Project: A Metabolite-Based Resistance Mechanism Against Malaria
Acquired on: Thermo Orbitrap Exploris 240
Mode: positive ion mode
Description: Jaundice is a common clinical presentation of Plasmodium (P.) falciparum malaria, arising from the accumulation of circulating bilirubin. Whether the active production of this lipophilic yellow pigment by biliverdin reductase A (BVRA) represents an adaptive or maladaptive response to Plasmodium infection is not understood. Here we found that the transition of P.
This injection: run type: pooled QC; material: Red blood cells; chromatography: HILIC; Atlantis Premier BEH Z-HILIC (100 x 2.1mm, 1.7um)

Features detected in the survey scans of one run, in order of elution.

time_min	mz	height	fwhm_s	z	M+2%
2.00	79.022	2.0e5	6	-	-
2.02	194.117	1.9e5	14	-	-
2.03	266.138	1.4e5	12	-	-
2.05	97.076	1.8e5	7	-	-
2.05	160.108	1.3e5	7	-	-
2.06	76.039	3.1e5	9	-	-
2.09	267.145	7.9e4	11	-	-
2.12	244.154	2.0e5	13	-	-
2.12	353.047	1.2e5	8	1	-
2.14	194.117	2.1e5	7	-	-
2.14	692.184	1.3e5	6	1	-
2.17	130.086	1.2e5	14	-	-
2.17	275.110	6.8e4	21	-	-
2.20	253.128	6.5e4	21	-	-
2.22	298.186	8.2e4	27	-	-
2.23	76.039	3.0e5	19	-	-
2.25	152.070	2.6e5	15	1	-
2.26	347.123	1.8e5	17	1	-
2.28	120.065	1.1e5	10	-	-
2.29	194.117	2.0e5	8	-	-
2.32	136.062	6.0e5	13	1	-
2.36	377.145	1.4e5	11	1	-
2.36	198.160	1.3e5	27	-	-
2.36	281.105	1.1e5	12	1	-
2.39	194.117	1.9e5	8	-	-
2.40	171.149	3.0e5	7	-	-
2.40	192.159	1.1e5	15	-	-
2.46	182.103	2.3e5	4	-	-
2.46	99.091	7.9e4	15	-	-
2.48	194.117	1.8e5	12	-	-
2.49	200.085	1.9e5	8	1	-
2.49	208.133	1.3e5	15	-	-
2.51	138.043	3.0e5	4	-	-
2.51	171.149	2.8e5	12	-	-
2.51	137.042	1.4e5	5	-	-
2.51	190.089	8.7e4	17	-	-
2.53	172.133	2.8e5	55	-	-
2.53	728.189	1.7e5	6	1	-
2.53	61.048	1.7e5	78	-	-
2.53	181.009	7.4e4	10	-	-
2.54	83.060	3.0e5	45	-	-
2.56	76.039	3.2e5	7	-	-
2.56	680.479	1.4e5	48	-	-
2.56	336.310	1.1e5	154	1	-
2.56	254.160	1.0e5	31	-	-
2.56	663.452	7.5e4	44	-	-
2.59	209.102	1.7e5	26	-	-
2.59	137.039	7.8e4	13	-	-
2.59	160.025	6.7e4	14	-	-
2.60	265.118	6.7e4	20	-	-
2.62	274.081	1.0e5	11	-	-
2.62	420.331	7.0e4	131	-	-
2.62	465.042	6.7e4	12	-	-
2.63	76.039	3.0e5	9	-	-
2.63	258.953	1.2e5	16	-	-
2.63	311.040	1.1e5	16	-	-
2.63	375.009	1.0e5	14	-	-
2.63	231.084	9.7e4	14	-	-
2.63	137.054	8.3e4	8	-	-
2.63	137.036	6.5e4	11	-	-
2.65	195.099	1.9e5	16	-	-
2.65	307.122	1.4e5	17	-	-
2.66	83.060	3.0e5	12	-	-
2.66	160.031	2.2e5	16	-	-
2.70	251.139	2.3e5	14	1	-
2.70	158.154	1.6e5	17	-	-
2.70	294.227	6.4e4	44	-	-
2.71	137.051	1.1e5	11	-	-
2.71	86.096	8.0e4	67	-	-
2.73	171.149	2.9e5	17	-	-
2.73	337.132	2.1e5	14	-	-
2.73	277.104	7.2e4	23	-	-
2.73	681.482	6.4e4	37	-	-
2.74	137.050	2.5e5	10	-	-
2.74	234.150	1.2e5	8	-	-
2.74	232.135	8.6e4	11	-	-
2.74	118.061	7.0e4	13	-	-
2.76	124.039	1.1e5	25	-	-
2.77	276.101	3.7e5	16	-	-
2.79	94.065	3.3e5	13	1	-
2.79	619.163	6.7e4	37	-	-
2.80	76.039	3.0e5	16	-	-
2.82	335.142	8.5e4	8	-	-
2.84	336.163	3.5e5	7	1	-
2.84	226.101	1.7e5	17	1	-
2.84	335.166	1.6e5	8	-	-
2.84	68.576	1.2e5	15	-	-
2.84	436.196	6.4e4	6	-	-
2.85	308.132	1.1e5	6	-	-
2.87	184.985	2.9e5	48	-	-
2.88	651.145	2.5e5	15	1	30
2.88	163.123	1.4e5	17	-	-
2.91	172.133	3.2e5	27	-	-
2.93	195.122	4.7e5	113	-	-
2.96	200.085	3.1e5	11	1	-
2.97	700.137	6.9e4	38	-	-
2.99	167.093	1.3e5	22	-	-
3.02	248.141	1.7e5	6	1	-
3.04	194.117	1.8e5	29	-	-
3.04	247.155	8.2e4	18	-	-
3.05	247.135	1.7e5	10	-	-
3.05	84.081	1.6e5	197	-	-
3.07	248.141	2.0e5	11	1	-
3.07	276.180	2.0e5	23	-	-
3.07	285.100	1.4e5	15	1	-
3.07	201.138	1.4e5	16	-	-
3.08	269.126	2.0e5	15	-	-
3.08	862.312	1.6e5	15	1	-
3.08	305.197	1.6e5	16	1	-
3.08	684.163	1.4e5	35	1	-
3.10	218.130	8.6e4	24	-	-
3.10	285.121	8.5e4	27	-	-
3.10	493.280	6.7e4	12	1	-
3.11	114.066	4.5e5	6	-	-
3.11	707.239	7.7e4	33	-	-
3.13	245.128	1.9e5	15	1	9
3.13	240.102	6.8e4	21	1	-
3.14	247.136	1.8e5	16	-	-
3.17	194.117	1.9e5	16	-	-
3.17	247.137	1.4e5	8	-	-
3.19	76.039	2.7e5	9	-	-
3.19	218.131	1.7e5	11	-	-
3.19	61.048	1.7e5	20	-	-
3.19	184.144	9.0e4	24	-	-
3.20	184.985	2.7e5	27	-	-
3.22	219.136	9.1e4	23	-	-
3.25	218.145	1.9e5	23	-	-
3.27	218.133	1.6e5	10	-	-
3.28	171.149	2.9e5	6	-	-
3.31	218.132	1.6e5	21	-	-
3.37	60.081	2.7e5	18	-	-
3.37	218.146	1.5e5	17	-	-
3.37	374.301	8.9e4	25	-	-
3.39	375.321	1.3e5	44	-	-
3.44	171.149	2.8e5	11	-	-
3.45	190.107	5.7e5	22	1	-
3.45	148.114	1.9e5	3	-	-
3.48	708.510	1.1e5	41	-	-
3.56	279.134	6.9e4	23	-	-
3.57	147.117	1.7e5	25	-	-
3.61	148.114	6.0e5	14	-	-
3.62	104.112	1.4e5	6	-	-
3.64	207.206	8.0e4	14	-	-
3.68	231.170	9.6e4	28	-	-
3.70	184.985	2.8e5	20	-	-
3.70	104.112	1.2e5	9	-	-
3.70	104.121	1.2e5	8	-	-
3.70	104.135	7.2e4	8	-	-
3.71	105.104	4.6e5	19	-	-
3.71	104.092	1.6e5	7	-	-
3.71	104.135	7.6e4	8	-	-
3.73	61.048	1.5e5	88	-	-
3.75	148.114	5.9e5	15	-	-
3.75	261.131	6.8e4	13	-	-
3.76	276.101	6.7e4	22	-	-
3.78	104.121	1.4e5	5	-	-
3.79	130.097	9.2e4	19	-	-
3.82	186.149	2.5e5	6	-	-
3.84	76.039	2.6e5	9	-	-
3.84	194.117	1.3e5	4	-	-
3.87	102.128	1.5e5	91	-	-
3.90	194.117	1.8e5	13	-	-
3.90	214.144	1.2e5	16	1	-
3.95	76.039	2.7e5	14	-	-
3.96	160.128	9.2e4	6	-	-
3.99	206.121	7.8e4	28	-	-
4.04	160.128	9.0e4	11	-	-
4.05	101.060	2.3e5	32	1	-
4.05	160.137	1.3e5	9	-	-
4.15	160.137	1.0e5	24	-	-
4.16	186.149	5.3e5	42	-	-
4.16	83.060	2.5e5	48	-	-
4.16	263.139	8.0e4	22	-	-
4.19	195.122	4.6e5	81	-	-
4.21	137.046	4.4e5	21	1	-
4.21	269.088	3.6e5	19	1	-
4.21	375.321	2.4e5	14	1	9
4.21	194.117	1.8e5	11	-	-
4.21	291.070	1.6e5	19	-	-
4.21	393.339	1.1e5	17	1	-
4.21	287.154	9.8e4	41	1	-
4.21	112.050	8.7e4	19	-	-
4.21	127.072	7.2e4	15	-	-
4.22	374.301	3.2e5	12	1	-
4.22	151.144	2.8e5	17	1	-
4.22	201.975	1.6e5	12	-	-
4.22	273.138	1.5e5	48	-	-
4.22	307.044	1.4e5	19	1	-
4.22	651.145	1.2e5	14	1	36
4.22	313.125	8.8e4	9	-	-
4.22	388.317	7.1e4	17	1	-
4.24	118.086	3.1e5	62	-	-
4.24	123.941	7.3e4	17	-	-
4.24	259.123	7.2e4	41	-	-
4.32	76.039	2.7e5	36	-	-
4.33	160.136	1.8e5	13	-	-
4.33	160.138	1.0e5	4	-	-
4.35	160.130	9.6e4	12	-	-
4.36	90.091	5.0e5	7	-	-
4.41	130.159	2.5e5	79	-	-
